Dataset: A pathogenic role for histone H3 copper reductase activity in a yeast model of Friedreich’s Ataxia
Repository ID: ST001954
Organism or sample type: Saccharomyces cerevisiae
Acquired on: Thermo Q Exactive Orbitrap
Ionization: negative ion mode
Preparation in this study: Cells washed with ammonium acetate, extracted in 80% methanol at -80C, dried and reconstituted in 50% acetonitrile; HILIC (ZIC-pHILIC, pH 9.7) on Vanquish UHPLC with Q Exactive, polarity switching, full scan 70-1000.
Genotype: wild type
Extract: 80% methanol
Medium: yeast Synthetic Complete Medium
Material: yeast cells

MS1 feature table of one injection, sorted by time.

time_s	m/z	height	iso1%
315	213.087	3.4e5	-
315	414.169	3.3e5	-
315	116.049	3.0e5	-
315	125.070	2.2e5	-
315	204.079	2.1e5	-
315	185.055	1.7e5	-
315	376.099	1.6e5	-
315	383.240	1.5e5	-
315	225.064	1.3e5	-
315	142.065	1.1e5	-
315	343.161	8.9e4	-
315	338.135	6.2e4	-
318	362.138	1.3e6	17
318	334.125	1.0e6	-
318	419.159	7.8e5	23
318	169.060	6.8e5	-
318	391.146	5.1e5	-
318	140.985	3.7e5	-
318	384.051	3.1e5	-
318	312.155	2.8e5	-
318	329.145	2.5e5	-
318	377.166	2.3e5	-
318	414.126	2.3e5	-
318	361.135	2.1e5	-
318	146.064	2.0e5	-
318	104.034	1.9e5	-
318	113.071	1.8e5	-
318	381.115	1.8e5	-
318	268.130	1.6e5	-
318	370.135	1.1e5	-
318	258.145	1.1e5	-
318	452.286	1.0e5	-
318	347.156	1.0e5	-
318	309.164	9.6e4	-
318	385.172	9.5e4	-
318	466.202	8.3e4	-
318	209.075	8.2e4	-
318	426.198	8.1e4	-
318	425.143	7.2e4	-
318	395.192	6.6e4	-
318	326.146	6.6e4	-
318	300.167	5.7e4	-
321	121.049	1.4e6	-
321	74.023	4.5e5	-
321	350.119	4.4e5	-
321	339.086	3.3e5	-
321	355.124	2.8e5	-
321	136.058	2.6e5	-
321	317.145	2.4e5	-
321	367.135	1.8e5	-
321	320.145	1.6e5	-
321	374.146	1.6e5	-
321	356.181	1.5e5	-
321	450.099	1.1e5	-
321	502.193	1.0e5	-
321	463.203	9.2e4	-
321	180.565	8.4e4	-
321	358.161	6.4e4	-
321	389.166	6.0e4	-
323	292.166	9.4e5	16
323	176.001	8.8e5	-
323	335.145	7.5e5	-
323	320.172	4.6e5	17
323	388.171	2.1e5	-
323	423.172	1.6e5	-
323	175.071	1.6e5	-
323	329.218	1.5e5	-
323	256.093	1.5e5	-
323	318.148	1.3e5	-
323	436.218	8.5e4	-
323	440.187	8.4e4	-
323	400.182	7.2e4	-
323	350.084	6.4e4	-
323	365.128	4.4e4	-
327	272.124	5.8e5	12
327	267.097	4.3e5	-
327	355.161	3.2e5	-
327	273.109	2.2e5	-
327	285.090	2.2e5	-
327	132.065	1.2e5	-
327	110.034	9.9e4	-
327	378.151	9.7e4	-
327	183.076	9.6e4	-
327	439.203	9.2e4	-
327	303.101	8.7e4	-
327	207.043	8.5e4	-
327	257.161	6.4e4	-
327	358.107	5.9e4	-
329	192.069	1.4e6	-
329	359.229	3.4e5	16
329	215.139	2.9e5	-
329	311.099	2.1e5	-
329	182.056	2.1e5	-
329	412.255	2.0e5	-
329	302.128	2.0e5	-
329	440.261	1.6e5	-
329	102.018	1.5e5	-
329	305.017	1.3e5	-
329	155.038	1.1e5	-
329	126.986	1.0e5	-
329	356.156	9.3e4	-
329	185.963	8.7e4	-
329	383.119	7.7e4	-
332	319.096	5.7e5	-
332	399.115	4.7e5	-
332	193.035	4.6e5	-
332	355.090	4.3e5	-
332	429.090	3.7e5	-
332	255.170	3.3e5	17
332	438.099	2.3e5	-
332	109.039	1.9e5	-
332	190.017	1.5e5	-
332	156.042	1.2e5	-
332	285.083	1.2e5	-
332	215.066	1.2e5	-
332	244.166	9.8e4	-
332	333.129	9.5e4	-
332	334.142	9.5e4	-
332	448.192	7.9e4	-
332	419.106	7.8e4	-
332	348.086	6.4e4	-
332	194.064	6.3e4	-
332	79.955	5.6e4	-
335	463.167	7.9e5	20
335	376.117	7.0e5	18
335	330.130	5.8e5	-
335	161.008	5.7e5	-
335	75.007	4.4e5	-
335	274.122	3.6e5	14
335	125.047	2.6e5	-
335	219.076	2.2e5	-
335	387.235	1.6e5	-
335	116.082	1.4e5	-
335	474.148	1.3e5	-
335	389.130	1.2e5	-
335	218.102	1.1e5	-
335	99.007	1.1e5	-
335	449.187	9.7e4	-
335	146.081	6.4e4	-
335	410.124	6.3e4	-
335	329.123	5.5e4	-
335	265.049	5.0e4	-
338	374.121	7.1e5	-
338	116.066	6.4e5	-
338	433.121	5.7e5	-
338	477.146	5.0e5	-
338	486.148	3.9e5	-
338	394.182	2.5e5	30
338	116.086	2.2e5	-
338	116.053	2.1e5	-
338	207.113	1.9e5	-
338	392.078	1.4e5	-
338	429.197	1.3e5	-
338	453.182	1.3e5	-
338	176.018	1.3e5	-
338	306.057	1.2e5	-
338	417.162	1.1e5	-
338	289.085	1.1e5	-
338	95.979	6.2e4	-
340	113.034	1.4e6	-
340	176.055	1.4e6	-
340	332.109	9.7e5	15
340	401.094	9.3e5	14
340	113.059	9.1e5	-
340	367.117	7.0e5	-
340	116.056	6.1e5	-
340	144.065	5.4e5	-
340	174.105	5.0e5	-
340	174.059	4.7e5	-
340	391.110	3.5e5	32
340	436.102	3.2e5	-
340	116.087	2.8e5	-
340	174.090	2.7e5	-
340	244.058	2.5e5	-
340	330.166	2.4e5	-
340	116.038	2.1e5	-
340	116.077	1.8e5	-
340	454.148	1.8e5	-
340	456.209	1.4e5	-
340	183.040	1.3e5	-
340	331.125	1.3e5	-
340	460.155	1.0e5	-
340	467.161	1.0e5	-
340	296.072	9.7e4	-
340	310.129	4.5e4	-
343	487.130	7.6e5	18
343	499.178	5.8e5	25
343	343.209	4.7e5	-
343	117.067	4.2e5	-
343	294.108	3.8e5	-
343	193.070	3.2e5	-
343	171.065	2.3e5	-
343	469.167	2.3e5	-
343	194.028	2.0e5	-
343	248.077	1.9e5	-
343	440.127	1.8e5	-
343	243.102	1.6e5	-
343	242.962	1.5e5	-
343	470.260	1.5e5	-
343	240.098	1.3e5	-
343	288.119	1.2e5	-
343	174.118	1.0e5	-
343	530.257	1.0e5	-
343	276.108	1.0e5	-
343	470.224	6.2e4	-
346	408.161	1.2e6	18
346	461.271	5.1e5	-
346	502.250	5.0e5	-
346	196.058	4.9e5	-
346	116.103	4.8e5	-
346	422.156	2.4e5	-
346	116.080	2.0e5	-
346	417.125	1.8e5	-
346	143.045	1.6e5	-
346	267.053	1.4e5	-
346	243.163	1.2e5	-
346	237.072	1.1e5	-
346	274.002	9.5e4	-
346	537.182	9.5e4	-
346	174.035	8.8e4	-
346	453.080	6.6e4	-
349	385.163	8.9e5	28
349	371.142	6.4e5	16
349	201.087	4.9e5	-
349	359.156	4.0e5	-
349	431.177	3.5e5	-
349	411.143	3.2e5	-
349	220.027	3.2e5	-
349	348.140	2.7e5	-
349	433.265	2.7e5	-
349	187.034	2.2e5	-
349	159.076	2.2e5	-
349	308.135	1.8e5	-
349	480.127	1.4e5	-
349	129.018	1.4e5	-
349	230.011	1.2e5	-
349	430.193	1.0e5	-
349	259.178	9.1e4	-
349	152.022	8.4e4	-
349	290.099	8.2e4	-
349	130.102	6.1e4	-
349	484.275	5.3e4	-
352	174.108	8.0e5	-
352	236.059	6.0e5	-
352	174.088	5.7e5	-
352	174.055	4.7e5	-
352	395.166	3.7e5	-
352	392.166	3.5e5	-
352	128.070	3.0e5	-
352	380.094	2.4e5	-
352	199.071	2.3e5	-
352	399.187	2.2e5	-
352	442.266	1.7e5	-
352	421.193	1.7e5	-
352	344.156	1.2e5	-
352	421.156	1.2e5	-
352	315.130	1.1e5	-
352	215.055	1.0e5	-
352	417.198	9.0e4	-
355	315.203	9.4e5	19
355	114.042	8.1e5	-
355	152.994	7.8e5	-
355	354.139	5.8e5	-
355	102.055	4.0e5	-
355	350.155	3.8e5	-
355	445.168	3.7e5	-
355	321.129	3.1e5	-
355	469.202	1.8e5	-
355	391.182	1.8e5	-
355	221.998	1.8e5	-
355	187.127	1.8e5	-
355	413.203	1.0e5	-
355	256.106	9.0e4	-
355	135.944	7.7e4	-
357	114.068	1.3e6	-
357	187.098	1.3e6	-
357	114.058	1.2e6	-
357	187.135	8.5e5	-
357	360.086	6.5e5	-
357	360.177	6.2e5	22
357	249.061	6.0e5	-
357	180.075	5.7e5	-
357	187.095	5.1e5	-
357	428.176	4.9e5	-
357	446.297	4.1e5	-
357	114.061	3.7e5	-
357	228.098	2.6e5	-
357	206.066	2.6e5	-
357	203.037	2.4e5	-
357	273.108	2.0e5	-
357	341.111	1.8e5	-
357	172.097	1.6e5	-
357	359.120	1.3e5	-
357	199.169	1.3e5	-
357	191.018	1.2e5	-
357	130.930	1.2e5	-
357	374.166	6.7e4	-
357	103.039	6.6e4	-
360	187.080	1.4e6	-
360	152.034	1.2e6	-
360	316.150	1.0e6	17
360	398.195	9.9e5	-
360	187.115	9.5e5	-
360	114.067	8.2e5	-
360	115.051	7.4e5	-
360	306.130	6.8e5	-
360	276.119	6.5e5	-
360	365.156	5.9e5	-
360	145.097	5.7e5	-
360	250.104	5.2e5	-
360	114.049	5.2e5	-
360	209.089	5.0e5	-
360	139.005	4.6e5	-
360	396.187	4.5e5	-
360	328.150	4.4e5	-
360	310.059	4.2e5	-
360	404.214	3.6e5	-
360	339.141	3.5e5	-
360	425.203	3.2e5	-
360	227.102	3.2e5	-
360	187.121	3.1e5	-
360	168.077	2.8e5	-
360	187.090	2.7e5	-
360	198.076	2.7e5	-
360	187.143	2.5e5	-
360	326.145	2.4e5	-
360	238.107	2.3e5	-
360	408.197	2.3e5	-
360	403.182	1.9e5	-
360	136.086	1.9e5	-
360	395.240	1.8e5	-
360	350.135	1.6e5	-
360	103.002	1.5e5	-
360	273.127	1.2e5	-
360	185.056	1.1e5	-
360	185.110	8.4e4	-
363	188.105	1.5e6	-
363	266.124	1.1e6	-
363	339.176	1.0e6	-
363	470.199	8.2e5	20
363	325.133	8.0e5	16
363	455.096	7.8e5	20
363	251.096	6.5e5	-
363	177.033	6.0e5	-
363	399.198	5.5e5	-
363	385.172	5.5e5	-
363	170.995	5.2e5	-
363	382.172	5.1e5	-
363	367.171	5.0e5	-
363	140.070	4.3e5	-
363	397.205	4.2e5	-
363	184.060	3.9e5	-
363	359.192	3.7e5	-
363	223.084	3.5e5	-
363	217.082	3.1e5	-
363	390.198	3.1e5	-
363	144.029	2.9e5	-
363	327.139	2.8e5	-
363	380.146	2.3e5	-
363	160.006	2.2e5	-
363	235.081	2.1e5	-
363	299.135	2.1e5	-
363	306.028	2.0e5	-
363	482.234	2.0e5	-
363	426.246	1.9e5	-
363	212.074	1.8e5	-
363	132.065	1.8e5	-
363	143.117	1.8e5	-
363	218.066	1.5e5	-
363	158.081	1.4e5	-
363	227.044	1.4e5	-
363	287.033	1.4e5	-
363	503.318	1.3e5	-
363	355.135	1.3e5	-
363	351.150	1.2e5	-
363	368.155	1.2e5	-
363	370.039	1.1e5	-
363	116.927	1.0e5	-
363	260.126	1.0e5	-
363	283.029	1.0e5	-
366	114.088	1.5e6	-
366	405.143	6.8e5	-
366	131.045	6.6e5	-
366	174.039	6.0e5	16
366	348.122	5.4e5	-
366	265.073	4.8e5	-
366	393.198	4.8e5	-
366	258.109	4.0e5	-
366	351.140	3.8e5	-
366	311.114	3.5e5	-
366	320.109	3.2e5	-
366	312.130	3.2e5	-
366	114.046	3.2e5	-
366	784.148	3.1e5	-
366	115.002	2.7e5	-
366	180.129	2.4e5	-
366	303.138	2.0e5	-
366	434.224	1.9e5	-
366	120.065	1.7e5	-
366	134.027	1.7e5	-
